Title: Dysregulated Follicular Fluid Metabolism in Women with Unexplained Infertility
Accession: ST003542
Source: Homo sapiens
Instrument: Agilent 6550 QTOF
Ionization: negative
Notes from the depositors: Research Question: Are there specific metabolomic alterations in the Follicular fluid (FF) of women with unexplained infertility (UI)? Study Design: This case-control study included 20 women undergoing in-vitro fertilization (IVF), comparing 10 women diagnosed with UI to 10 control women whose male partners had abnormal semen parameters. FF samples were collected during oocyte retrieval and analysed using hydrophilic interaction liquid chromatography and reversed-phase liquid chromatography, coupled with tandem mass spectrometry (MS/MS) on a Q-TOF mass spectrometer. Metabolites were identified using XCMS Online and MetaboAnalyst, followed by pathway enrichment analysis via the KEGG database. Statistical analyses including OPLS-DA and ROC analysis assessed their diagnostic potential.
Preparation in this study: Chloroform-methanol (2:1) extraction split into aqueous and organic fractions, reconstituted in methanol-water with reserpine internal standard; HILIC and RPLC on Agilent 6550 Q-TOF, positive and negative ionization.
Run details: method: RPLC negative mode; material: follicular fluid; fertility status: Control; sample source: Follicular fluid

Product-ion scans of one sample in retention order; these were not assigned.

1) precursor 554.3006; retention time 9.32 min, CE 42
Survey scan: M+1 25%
strong (>30%): 281.2469
medium (5-30%): 224.0672 279.2306 280.2349 282.2493 283.2620
weak (<5%): 168.0411

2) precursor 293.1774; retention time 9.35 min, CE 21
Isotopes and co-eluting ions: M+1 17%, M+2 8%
strong (>30%): 293.1766
medium (5-30%): 112.9815 129.0176 145.0071 183.0130 206.9866 216.9883 228.9852 237.0856 252.9907

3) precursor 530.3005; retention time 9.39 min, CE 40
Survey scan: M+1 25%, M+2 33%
strong (>30%): 255.2318
medium (5-30%): 224.0677 256.2328
weak (<5%): 152.9938

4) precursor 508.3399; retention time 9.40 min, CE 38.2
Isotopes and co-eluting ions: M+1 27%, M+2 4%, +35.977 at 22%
strong (>30%): 283.2618
medium (5-30%): 168.0420 224.0672 282.2528 284.2655
weak (<5%): 152.9948 281.2491

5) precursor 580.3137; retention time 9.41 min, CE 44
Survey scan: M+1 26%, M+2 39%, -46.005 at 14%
strong (>30%): 305.2469 307.2619
medium (5-30%): 152.9911 168.0347 224.0687 303.2285 306.2498 308.2626

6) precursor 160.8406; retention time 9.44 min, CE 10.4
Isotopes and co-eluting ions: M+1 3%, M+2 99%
strong (>30%): 160.8399
medium (5-30%): 116.8786 142.9889 143.8559
weak (<5%): 121.9918 144.9198 147.1112

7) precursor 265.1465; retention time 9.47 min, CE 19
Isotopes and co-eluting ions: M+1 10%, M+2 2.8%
strong (>30%): 265.1455
medium (5-30%): 115.0188 154.9854 162.9977 179.0346 192.0958 201.0140 216.9877 226.9909 244.9759

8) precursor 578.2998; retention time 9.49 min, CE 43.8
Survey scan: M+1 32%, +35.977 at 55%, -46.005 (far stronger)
strong (>30%): 305.2457
medium (5-30%): 152.9946 168.0407 224.0692 242.0790 259.2387 303.2296 304.2358 306.2513 307.2605

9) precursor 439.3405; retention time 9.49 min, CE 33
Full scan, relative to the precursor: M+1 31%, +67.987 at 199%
strong (>30%): 160.8161 160.8383 197.1524 405.3027 405.3360 406.3417 421.3170 423.3396 439.3421
medium (5-30%): 198.1565

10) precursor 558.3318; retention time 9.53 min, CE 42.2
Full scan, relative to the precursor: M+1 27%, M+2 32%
strong (>30%): 283.2625
medium (5-30%): 224.0681 284.2654

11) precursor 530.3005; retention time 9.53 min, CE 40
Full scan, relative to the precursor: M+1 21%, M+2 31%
strong (>30%): 255.2318
medium (5-30%): 224.0686 256.2350
weak (<5%): 152.9931

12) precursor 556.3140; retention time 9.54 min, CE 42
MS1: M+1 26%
strong (>30%): 283.2626
medium (5-30%): 224.0671 281.2468 284.2653

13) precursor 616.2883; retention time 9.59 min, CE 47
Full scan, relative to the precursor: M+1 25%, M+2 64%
strong (>30%): 152.9932 241.0071 283.2634 303.2309
medium (5-30%): 284.2661 315.0419 329.9822 331.2654 373.9911 376.9833

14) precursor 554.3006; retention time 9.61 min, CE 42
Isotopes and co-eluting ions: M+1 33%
strong (>30%): 281.2462 283.2625
medium (5-30%): 224.0672 279.2316 282.2487
weak (<5%): 168.0414

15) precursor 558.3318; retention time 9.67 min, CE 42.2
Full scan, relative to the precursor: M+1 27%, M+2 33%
strong (>30%): 283.2630
medium (5-30%): 224.0664 284.2662
weak (<5%): 168.0408

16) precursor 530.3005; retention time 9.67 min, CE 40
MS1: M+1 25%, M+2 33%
strong (>30%): 255.2301
medium (5-30%): 168.0419 224.0681 256.2346

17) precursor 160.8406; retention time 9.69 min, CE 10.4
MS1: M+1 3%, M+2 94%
strong (>30%): 118.0287 160.8401
medium (5-30%): 118.9284 118.9914 129.8445

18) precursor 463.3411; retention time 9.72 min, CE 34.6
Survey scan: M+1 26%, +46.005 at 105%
strong (>30%): 171.1031 241.1800 349.2735 401.3428 403.3575 405.3340 421.3662 422.3723 447.3465 448.3500

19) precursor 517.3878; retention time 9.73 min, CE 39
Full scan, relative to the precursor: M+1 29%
strong (>30%): 168.0419 457.3920 473.3861 473.4019 481.3671 483.3695 499.3734 500.3785 501.3905 517.3862

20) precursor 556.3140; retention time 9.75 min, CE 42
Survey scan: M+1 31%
strong (>30%): 283.2630
medium (5-30%): 224.0681 284.2655

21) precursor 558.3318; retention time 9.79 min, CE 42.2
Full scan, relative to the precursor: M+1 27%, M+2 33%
strong (>30%): 283.2633
medium (5-30%): 168.0414 224.0656 284.2662

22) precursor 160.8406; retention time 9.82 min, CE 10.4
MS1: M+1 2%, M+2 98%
strong (>30%): 160.8393
medium (5-30%): 102.9965 117.9265 118.0296 133.0260 142.9865
weak (<5%): 118.9028

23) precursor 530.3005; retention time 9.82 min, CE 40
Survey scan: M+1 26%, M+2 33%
strong (>30%): 255.2304
medium (5-30%): 224.0674 256.2346

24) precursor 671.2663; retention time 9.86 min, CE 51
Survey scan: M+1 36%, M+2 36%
strong (>30%): 130.9939 146.8635 148.8639 216.9839 240.9886 360.9875 376.9843 404.9782 428.9431 429.0136

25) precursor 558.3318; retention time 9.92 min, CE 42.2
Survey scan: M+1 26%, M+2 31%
strong (>30%): 283.2629
medium (5-30%): 224.0672 284.2656
weak (<5%): 152.9948 168.0408

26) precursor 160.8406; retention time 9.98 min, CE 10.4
strong (>30%): 160.8388
medium (5-30%): 100.9991 114.9974

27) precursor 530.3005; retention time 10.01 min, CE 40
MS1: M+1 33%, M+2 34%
strong (>30%): 255.2313
medium (5-30%): 224.0669 256.2350

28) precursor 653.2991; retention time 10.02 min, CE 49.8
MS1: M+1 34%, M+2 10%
strong (>30%): 179.0074 267.1109 285.1243 355.1632 385.1724 447.1288 653.2954
medium (5-30%): 187.8676 286.1255 448.1342

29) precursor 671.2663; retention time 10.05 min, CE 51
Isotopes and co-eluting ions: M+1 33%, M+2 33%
strong (>30%): 146.8663 154.9598 258.7647 273.1859 292.0173 344.9933 402.9880 404.9763 461.2071 484.9786

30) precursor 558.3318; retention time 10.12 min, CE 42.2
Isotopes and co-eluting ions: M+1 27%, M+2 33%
strong (>30%): 283.2619
medium (5-30%): 168.0418 224.0674 284.2642 487.3697
weak (<5%): 485.3547
